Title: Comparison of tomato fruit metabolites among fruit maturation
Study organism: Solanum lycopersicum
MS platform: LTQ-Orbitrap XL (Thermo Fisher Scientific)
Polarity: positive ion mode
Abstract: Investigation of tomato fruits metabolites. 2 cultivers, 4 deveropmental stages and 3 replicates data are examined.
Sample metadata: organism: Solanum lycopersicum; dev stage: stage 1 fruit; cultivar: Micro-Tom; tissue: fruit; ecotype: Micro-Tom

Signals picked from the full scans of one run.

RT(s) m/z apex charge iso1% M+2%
1894 327.513 4.2e4 - - -
1894 534.937 3.0e4 - - -
1897 1458.982 4.0e4 - - -
1897 1102.974 3.7e4 1 60 -
1897 189.739 3.1e4 - - -
1897 199.230 3.0e4 - - -
1898 379.038 3.1e5 - - -
1898 818.412 1.7e5 - - -
1898 546.278 3.1e4 - - -
1900 377.041 3.2e5 - - -
1900 121.471 3.0e5 - - -
1900 121.499 3.0e5 - - -
1900 121.443 2.2e5 - - -
1900 121.527 2.0e5 - - -
1900 1456.646 1.3e5 3 159 -
1900 121.555 1.1e5 - - -
1900 121.416 8.5e4 - - -
1900 882.381 7.1e4 - - -
1900 1106.716 6.5e4 - - -
1900 834.407 5.6e4 1 42 -
1900 327.506 4.6e4 - - -
1900 1106.466 3.9e4 2 143 -
1900 1107.218 3.9e4 - - -
1900 874.591 3.8e4 - - -
1900 882.180 3.6e4 - - -
1900 1103.224 3.5e4 1 91 -
1900 189.736 3.5e4 - - -
1900 577.881 3.4e4 - - -
1900 882.581 3.4e4 - - -
1900 577.765 3.3e4 - - -
1900 189.741 3.1e4 - - -
1900 121.101 3.1e4 - - -
1901 121.582 4.3e4 - - -
1901 850.463 4.0e4 - - -
1901 885.775 3.8e4 - - -
1901 1093.181 3.1e4 - - -
1903 577.724 3.7e4 - - -
1903 199.235 3.4e4 - - -
1903 1093.294 3.4e4 - - -
1905 1135.764 5.5e4 2 92 -
1905 327.523 3.6e4 - - -
1905 885.575 3.3e4 - - -
1906 600.295 4.3e4 - - -
1908 195.088 2.0e5 - - -
1909 1136.014 4.5e4 - - -
1914 819.415 7.2e4 1 33 -
1916 1107.493 2.7e5 1 29 -
1916 195.088 2.2e5 - - -
1916 1107.242 1.9e5 2 114 -
1916 1107.993 1.6e5 1 16 -
1916 818.914 1.5e5 - - -
1916 1106.991 9.5e4 - - -
1920 199.233 3.2e4 - - -
1924 289.237 7.8e4 1 13 -
1924 271.227 4.7e4 - - -
1933 235.175 4.2e4 - - -
1933 235.187 3.7e4 - - -
1937 255.159 3.4e4 - - -
1952 834.909 4.2e4 - - -
1952 1164.035 4.0e4 1 39 -
1960 235.176 5.0e4 - - -
1974 137.096 3.7e4 - - -
1975 378.044 3.5e4 - - -
1977 211.169 4.0e4 - - -
1979 151.035 4.4e4 - - -
1981 273.254 5.3e4 1 20 -
1981 211.133 3.8e4 - - -
1992 113.060 3.8e4 - - -
2009 235.185 5.3e4 - - -
2009 235.176 4.4e4 - - -
2011 625.254 7.1e4 1 44 -
2023 167.013 7.6e4 - - -
2024 304.175 3.4e4 - - -
2040 625.254 3.2e4 1 40 -
2050 579.389 1.7e5 1 29 5
2058 235.175 6.2e4 - - -
2058 378.044 3.7e4 - - -
2062 199.234 3.2e4 - - -
2070 235.174 3.2e4 - - -
2074 235.176 6.6e4 - - -
2074 240.196 5.2e4 - - -
2091 253.079 3.2e4 - - -
2098 235.177 5.1e4 - - -
2098 235.175 4.7e4 - - -
2107 182.985 1.3e5 1 8 -
2109 235.176 5.6e4 - - -
2120 155.107 5.9e4 - - -
2132 376.046 3.2e4 - - -
2146 673.384 5.8e4 1 37 -
2158 197.060 3.2e4 - - -
2168 673.384 4.7e4 - - -
2176 404.207 2.2e5 1 25 -
2176 387.180 2.0e5 1 27 -
2176 432.238 1.7e5 1 25 -
2178 762.211 5.8e4 1 46 99
2186 200.237 4.3e4 - - -
2188 235.184 8.2e4 - - -
2188 378.044 3.3e4 - - -
2196 536.268 3.8e4 1 31 -
2199 235.187 3.6e4 - - -
2203 235.176 3.6e4 - - -
2229 141.959 1.1e5 - - -
2243 235.176 4.5e4 - - -
2245 214.253 6.6e4 1 16 -
2253 235.174 5.9e4 - - -
2255 235.185 6.0e4 - - -
2265 640.317 5.3e4 1 21 -
2275 235.176 4.8e4 - - -
2281 195.088 1.9e5 - - -
2289 230.248 3.6e4 - - -
2295 125.986 8.2e4 - - -
2299 254.211 3.7e4 - - -
2326 235.175 4.1e4 - - -
2338 235.186 5.4e4 - - -
2344 415.211 3.8e4 1 26 -
2355 235.187 3.3e4 - - -
2378 235.175 5.7e4 - - -
2378 235.174 4.6e4 - - -
2392 113.964 4.4e4 - - -
2402 376.047 3.5e4 - - -
2402 387.193 3.4e4 1 38 -
2416 247.118 7.4e4 - - -
2416 443.233 6.2e4 1 32 -
2416 378.044 3.3e4 - - -
2432 235.169 3.2e4 - - -
2444 536.758 4.6e4 2 57 -
2453 694.401 3.4e4 1 40 -
2455 235.176 5.2e4 - - -
2461 446.254 3.5e4 - - -
2462 460.269 2.5e5 1 29 -
2462 790.242 9.6e4 1 40 80
2468 453.167 3.2e4 - - -
2470 181.122 9.4e4 1 11 -
2472 213.149 2.0e5 1 16 -
2474 378.044 3.4e4 - - -
2488 605.249 7.4e4 - - -
2494 235.176 5.0e4 - - -
2500 518.324 4.0e4 1 29 -
2504 235.185 4.7e4 1 18 -
2510 443.233 1.6e5 1 27 -
2512 235.187 3.0e4 - - -
2547 608.268 1.6e5 - - -
2549 1119.726 1.6e5 - - -
2549 518.324 3.3e4 - - -
2551 235.176 5.2e4 - - -
2594 415.211 1.6e5 1 29 -
2594 432.238 5.2e4 1 26 -
2594 460.269 5.1e4 1 30 -
2596 284.018 6.1e4 - - -
2596 235.175 5.1e4 - - -
2596 235.185 4.4e4 1 19 -
2602 278.248 3.1e4 - - -
2606 578.405 7.8e4 1 32 -
2616 536.758 4.0e4 - - -
2616 1034.554 3.7e4 1 52 -
2618 352.321 3.3e4 - - -
2636 235.185 7.0e4 - - -
2636 478.293 5.9e4 1 26 -
2638 435.274 1.2e5 1 30 -
2639 302.305 3.6e4 - - -
2654 520.340 1.0e5 1 28 -
2659 235.175 5.4e4 - - -
2661 534.937 3.8e4 - - -
2663 200.201 4.1e4 - - -
2665 616.177 3.4e4 1 44 -
2667 235.175 4.0e4 - - -
2683 478.293 4.9e4 1 24 -
2683 378.044 3.6e4 - - -
2701 235.176 3.4e4 - - -
2703 520.340 1.0e5 1 31 -
2728 195.088 1.5e5 - - -
2742 235.176 4.8e4 - - -
2754 814.988 3.5e4 - - -
2754 415.211 3.2e4 1 27 -
2759 1120.729 5.8e4 - - -
2759 237.187 4.5e4 - - -
2759 280.263 4.3e4 - - -
2761 1118.723 2.4e5 - - -
2761 235.186 4.6e4 - - -
2773 350.305 4.7e4 1 25 -
2778 235.176 4.3e4 - - -
2780 454.293 3.4e4 1 19 -
2788 816.985 3.7e4 - - -
2800 496.340 1.3e5 1 22 -
2810 434.262 2.5e5 - - -
2814 235.187 4.7e4 - - -
2814 235.175 4.5e4 - - -
2816 478.316 4.7e4 1 30 -
2818 251.201 9.1e4 1 18 -
2820 235.176 3.9e4 - - -
2820 269.211 3.6e4 - - -
2824 471.214 3.2e4 1 33 -
2834 226.217 1.2e5 1 16 -
2837 235.174 4.6e4 - - -
2837 235.187 4.2e4 - - -
2861 350.305 3.2e4 - - -
2863 368.316 4.5e4 1 24 -
2867 235.176 4.5e4 - - -
2869 235.186 4.6e4 1 18 -
2902 235.188 3.1e4 - - -
2912 235.176 3.2e4 - - -
2915 235.185 5.7e4 - - -
2941 235.176 6.6e4 - - -
2947 235.175 6.6e4 - - -
2964 282.021 6.5e4 - - -
2970 235.176 5.5e4 - - -
2978 102.091 3.0e5 - - -
2987 235.171 3.3e4 - - -
3009 235.176 5.8e4 - - -
3029 132.004 7.4e4 - - -
3029 235.175 3.7e4 - - -
3035 225.091 3.2e4 - - -
3041 332.331 4.1e4 1 20 -
3051 370.332 4.3e4 - - -
3064 235.174 5.5e4 - - -
3066 682.401 8.3e4 1 33 -
3066 247.118 8.0e4 1 13 -
3070 372.347 5.3e4 1 25 -
3074 355.284 4.6e4 1 25 -
3078 235.184 9.0e4 - - -
3078 235.176 6.2e4 - - -
3078 378.044 3.5e4 - - -
3109 235.175 5.2e4 - - -
3109 235.185 4.8e4 1 23 -
3125 102.091 3.2e5 - - -
3130 235.174 4.0e4 - - -
3134 102.091 3.3e5 - - -
3138 370.332 3.3e4 - - -
3140 279.159 3.9e4 - - -
3146 1103.703 6.2e4 - - -
3146 235.186 5.2e4 1 22 -
3146 149.023 5.0e4 - - -
3146 235.176 4.8e4 - - -
3148 235.187 3.2e4 - - -
3152 810.557 3.5e4 1 45 -
3154 766.531 6.2e4 1 37 -
3154 389.112 5.2e4 1 21 19
3160 722.505 7.0e4 1 41 -
3160 236.178 3.3e4 - - -
3170 678.479 7.5e4 1 37 -
3172 634.452 7.0e4 1 36 -
3174 776.573 3.4e4 - - -
3180 732.547 9.4e4 1 40 9
3180 590.426 5.9e4 1 31 -
3185 688.520 1.6e5 1 37 7
3189 644.494 2.5e5 1 32 -
3189 546.400 4.5e4 1 27 -
3201 600.468 3.3e5 1 33 6
3201 102.091 3.0e5 - - -
3213 577.371 3.5e4 - - -
3213 451.363 3.1e4 - - -
3213 327.201 3.0e4 - - -
3219 407.337 5.6e4 - - -
3221 239.149 4.9e4 - - -
3221 283.175 4.8e4 1 13 -
3221 235.187 3.0e4 - - -
3223 424.363 2.9e5 1 24 -
3229 235.177 7.7e4 - - -
3229 235.185 6.8e4 1 18 -
3229 336.311 5.1e4 - - -
3231 235.175 4.7e4 - - -
3233 380.337 1.2e5 1 21 -
3233 319.284 6.0e4 1 20 -
3233 151.097 5.9e4 - - -
3235 363.310 1.1e5 1 23 -
3235 195.123 5.5e4 - - -
3241 235.187 4.0e4 - - -
3256 504.324 6.0e4 1 29 -
3260 487.297 4.2e4 - - -
3262 173.030 3.5e4 - - -
3277 327.271 3.8e4 - - -
3279 102.091 3.2e5 - - -
3289 242.248 4.9e4 - - -
3293 102.091 2.5e5 - - -
3293 843.454 3.5e4 - - -
3295 407.337 6.2e4 1 22 -
3298 724.411 1.6e5 1 38 7
3302 102.091 3.0e5 - - -
3302 380.337 1.1e5 1 27 -
3302 235.175 4.4e4 - - -
3302 235.187 3.6e4 - - -
3304 363.310 1.3e5 1 24 -
3304 319.284 1.2e5 1 19 -
3304 336.311 9.5e4 1 22 -
3310 235.176 4.8e4 - - -
3310 275.258 4.1e4 1 25 -
3328 254.248 1.0e5 1 20 -
3344 235.185 6.4e4 - - -
3344 378.045 3.4e4 - - -
3354 242.248 3.5e4 - - -
3364 102.091 2.9e5 - - -
3364 790.589 1.0e5 1 45 -
3366 336.326 1.3e5 1 23 -
3368 747.566 1.1e5 1 28 -
3368 235.175 4.0e4 - - -
3372 199.181 4.1e4 - - -
3374 235.186 4.3e4 1 23 -
3376 746.562 2.7e5 - - -
3382 685.510 3.7e4 - - -
3385 368.316 4.3e4 1 26 -
3389 641.483 5.5e4 - - -
3390 723.465 4.4e4 - - -
3396 679.439 5.4e4 1 36 -
3396 415.254 3.4e4 1 23 -
3397 616.490 7.0e4 - - -
3397 235.187 4.0e4 - - -
3401 235.176 4.7e4 - - -
3403 635.413 8.1e4 1 33 -
3403 597.457 7.3e4 - - -
3408 572.464 7.6e4 - - -
3409 554.434 3.1e4 - - -
3416 591.387 8.5e4 1 36 -
3416 553.431 8.2e4 - - -
3416 371.228 7.5e4 1 16 -
3416 263.237 6.5e4 1 20 -
3418 245.226 3.0e4 1 24 -
3419 528.438 5.6e4 - - -
3421 102.091 2.8e5 - - -
3421 509.405 8.8e4 1 34 -
3423 378.043 3.1e4 - - -
3424 327.201 1.0e5 - - -
3424 547.361 7.1e4 - - -
3429 235.187 3.6e4 1 27 -
3433 283.175 1.6e5 1 13 -
3433 466.382 3.0e4 - - -
3438 465.378 1.2e5 - - -
3438 503.334 7.4e4 - - -
3443 239.149 1.5e5 1 11 -
3443 133.086 3.6e4 - - -
3445 421.352 2.0e5 1 25 -
3445 235.176 4.6e4 - - -
3445 466.410 3.9e4 1 27 -
3447 336.326 2.9e5 1 25 -
3447 459.308 5.7e4 - - -
3457 195.123 1.8e5 - - -
3457 422.384 5.0e4 - - -
3461 333.300 1.8e5 1 21 -
3461 415.282 3.8e4 - - -
3464 151.097 1.6e5 1 7 -
3464 378.358 5.1e4 1 24 -
3466 102.091 3.0e5 - - -
3466 350.326 2.3e5 1 18 -
3468 235.187 3.3e4 - - -
3474 289.274 3.2e4 - - -
3478 268.263 1.2e5 1 18 -
3478 235.175 3.7e4 - - -
3480 107.070 4.7e4 - - -
3484 124.015 5.8e4 - - -
3514 235.175 5.9e4 - - -
3532 102.091 2.7e5 - - -
3558 235.176 5.2e4 - - -
3560 804.604 8.4e4 1 45 -
3560 235.185 5.4e4 - - -
3568 760.578 2.5e5 1 40 9
3570 102.091 2.5e5 - - -
3570 718.558 3.6e4 1 22 -
3576 102.091 2.6e5 - - -
3578 737.481 3.0e4 1 47 -
3585 235.176 5.0e4 - - -
3591 102.091 2.4e5 - - -
3593 655.499 4.2e4 - - -
3594 693.455 4.6e4 - - -
3603 649.429 5.3e4 - - -
3607 611.473 5.9e4 - - -
3608 235.185 7.8e4 - - -
3614 480.157 3.5e4 1 27 -
3615 463.130 1.0e5 1 28 20
3615 371.228 5.7e4 - - -
3615 445.120 5.0e4 1 27 20
3617 102.091 2.4e5 - - -
3619 327.201 9.1e4 - - -
3619 605.402 6.4e4 - - -
3619 235.176 4.9e4 - - -
3622 567.447 7.3e4 - - -
3638 523.420 7.8e4 - - -
3642 561.376 7.1e4 1 31 -
3644 102.091 2.5e5 - - -
3644 1101.696 2.3e5 1 68 -
3644 283.175 1.5e5 1 11 -
3644 498.427 4.1e4 - - -
3645 401.248 4.6e4 - - -
3645 235.174 3.8e4 - - -
3647 415.237 4.7e4 - - -
3649 205.633 6.6e4 2 25 -
3649 416.275 4.4e4 - - -
3651 239.149 1.5e5 1 10 -
3651 479.394 1.1e5 - - -
3651 517.350 7.3e4 - - -
3651 435.306 4.8e4 1 28 -
3651 313.274 4.5e4 1 19 -
3651 331.284 4.4e4 1 21 -
3651 234.132 3.9e4 2 33 -
3651 350.258 3.9e4 2 27 -
3651 395.255 3.3e4 - - -
3651 218.157 3.1e4 - - -
3651 375.248 3.0e4 - - -
3660 435.368 1.5e5 1 29 -
3662 473.324 5.6e4 - - -
3675 392.373 4.3e4 - - -
3679 195.123 1.7e5 1 9 -
